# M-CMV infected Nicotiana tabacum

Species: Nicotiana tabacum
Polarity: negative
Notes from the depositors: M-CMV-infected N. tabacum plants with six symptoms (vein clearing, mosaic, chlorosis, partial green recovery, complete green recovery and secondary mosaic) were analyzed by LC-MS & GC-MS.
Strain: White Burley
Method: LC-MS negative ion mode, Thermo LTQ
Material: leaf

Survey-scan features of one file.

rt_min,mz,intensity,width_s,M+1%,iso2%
5.88,491.4,2.1e3,3,-,-
5.88,545.6,1.7e3,6,-,-
5.88,392.7,1.7e3,6,-,-
5.88,168.2,1.6e3,13,-,-
5.88,190.4,1.6e3,11,-,-
5.88,322.5,1.6e3,2,-,-
5.88,229.1,1.5e3,2,-,-
5.88,625.0,1.5e3,8,-,-
5.88,130.1,1.4e3,12,-,-
5.88,976.6,1.4e3,4,-,-
5.88,189.2,1.1e3,3,-,-
5.88,197.2,7.5e2,7,-,-
5.89,634.9,4.4e3,15,-,-
5.89,956.2,2.8e3,4,-,-
5.89,106.3,2.6e3,7,-,-
5.89,803.4,2.5e3,3,-,-
5.89,225.2,1.6e3,13,-,-
5.89,912.5,1.3e3,4,-,-
5.89,975.5,1.3e3,3,-,-
5.89,436.9,1.2e3,4,-,-
5.89,785.6,9.6e2,4,-,-
5.89,373.0,3.5e3,3,-,-
5.89,411.5,3.2e3,5,-,-
5.89,282.5,2.9e3,2,-,-
5.89,865.7,2.7e3,4,-,-
5.89,679.0,2.5e3,6,-,-
5.89,810.5,2.2e3,2,81,-
5.89,270.5,2.0e3,4,-,-
5.89,170.2,1.2e3,9,-,-
5.89,632.5,1.2e3,4,-,-
5.90,766.8,4.3e3,7,-,-
5.90,805.6,3.2e3,5,67,-
5.90,383.5,3.2e3,7,-,-
5.90,604.7,1.8e3,4,-,-
5.90,585.7,1.8e3,11,-,-
5.90,596.7,1.8e3,5,-,-
5.90,264.4,1.8e3,10,-,-
5.90,162.1,1.6e3,10,-,-
5.90,415.3,1.5e3,7,-,-
5.90,864.6,1.3e3,5,-,-
